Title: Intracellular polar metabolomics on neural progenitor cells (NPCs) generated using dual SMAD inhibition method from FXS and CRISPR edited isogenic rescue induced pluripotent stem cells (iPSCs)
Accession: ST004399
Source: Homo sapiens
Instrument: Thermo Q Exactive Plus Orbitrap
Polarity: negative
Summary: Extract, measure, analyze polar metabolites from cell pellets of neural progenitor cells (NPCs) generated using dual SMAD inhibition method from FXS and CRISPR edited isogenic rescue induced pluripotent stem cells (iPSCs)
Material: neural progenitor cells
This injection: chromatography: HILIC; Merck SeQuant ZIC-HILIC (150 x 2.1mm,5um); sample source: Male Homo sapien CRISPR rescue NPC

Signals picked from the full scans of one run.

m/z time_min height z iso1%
296.992 10.37 2.3e5 1 8
132.037 10.38 9.8e4 - -
387.046 10.39 1.2e5 1 9
170.996 10.41 3.7e5 - -
401.050 10.41 2.5e5 1 18
475.061 10.41 2.0e5 1 12
174.040 10.41 1.6e5 - -
447.012 10.41 1.3e5 1 13
429.001 10.41 1.2e5 1 14
210.078 10.43 1.9e5 - -
120.019 10.43 1.6e5 - -
119.060 10.43 1.6e5 - -
188.057 10.43 1.5e5 - -
265.148 10.43 1.4e5 - -
152.046 10.43 1.4e5 - -
135.970 10.43 1.2e5 - -
155.045 10.43 1.1e5 - -
243.100 10.43 1.1e5 - -
226.073 10.43 1.1e5 - -
208.976 10.43 8.4e4 - -
227.104 10.43 7.9e4 - -
248.080 10.43 7.5e4 - -
334.880 10.44 6.1e5 - -
393.072 10.44 4.1e5 1 14
326.188 10.44 7.3e4 - -
152.001 10.46 5.5e5 - -
374.847 10.46 5.2e5 - -
394.846 10.46 3.2e5 1 13
315.879 10.46 1.6e5 - -
169.980 10.46 1.6e5 - -
139.006 10.46 1.5e5 - -
340.940 10.46 1.4e5 - -
118.950 10.46 1.1e5 - -
408.879 10.46 1.0e5 - -
387.035 10.46 9.7e4 - -
491.050 10.46 9.6e4 1 16
332.891 10.46 8.7e4 - -
527.138 10.46 7.3e4 - -
253.924 10.46 1.2e5 - -
169.984 10.48 7.3e5 - -
150.970 10.48 6.3e5 - -
311.169 10.48 3.8e5 1 23
170.984 10.48 2.6e5 - -
535.085 10.48 1.7e5 2 44
390.869 10.48 1.7e5 - -
168.973 10.48 1.3e5 - -
110.975 10.48 1.1e5 - -
256.910 10.49 9.5e4 - -
88.039 10.50 7.7e5 - -
135.944 10.50 6.7e5 - -
363.051 10.50 5.8e5 - -
110.035 10.50 3.4e5 - -
436.103 10.50 3.2e5 1 17
149.046 10.50 2.7e5 - -
392.857 10.50 2.1e5 - -
94.003 10.50 1.9e5 - -
160.062 10.50 1.4e5 - -
138.030 10.50 1.1e5 - -
205.035 10.50 1.0e5 - -
106.980 10.50 1.0e5 - -
139.039 10.50 1.0e5 - -
110.043 10.50 9.0e4 - -
526.135 10.51 3.6e5 - -
294.880 10.51 2.4e5 - -
296.870 10.53 5.0e5 - -
259.013 10.53 2.3e5 - -
131.045 10.53 2.1e5 - -
338.067 10.53 1.9e5 1 13
235.913 10.53 1.7e5 1 16
133.059 10.53 1.5e5 - -
434.813 10.53 1.4e5 1 21
191.057 10.53 1.4e5 - -
255.913 10.53 1.4e5 - -
292.924 10.53 1.3e5 - -
316.877 10.53 1.1e5 - -
236.910 10.53 1.1e5 - -
140.045 10.53 1.1e5 - -
414.846 10.53 9.4e4 - -
78.955 10.53 9.2e4 - -
240.089 10.53 9.2e4 - -
375.846 10.53 8.5e4 - -
165.077 10.53 8.4e4 - -
237.902 10.53 8.3e4 - -
232.084 10.53 8.2e4 - -
219.014 10.53 7.5e4 - -
236.988 10.53 7.4e4 - -
330.902 10.53 3.4e5 - -
454.813 10.53 8.8e4 - -
364.054 10.53 8.2e4 - -
313.891 10.55 1.3e5 - -
348.912 10.56 9.1e4 - -
175.946 10.58 1.8e5 - -
189.003 10.58 1.3e5 - -
313.004 10.58 7.7e4 - -
127.003 10.58 7.6e4 - -
278.982 10.58 1.1e5 - -
236.023 10.60 7.4e5 1 8
165.040 10.60 7.0e5 - -
209.030 10.60 6.3e5 - -
80.964 10.60 5.5e5 - -
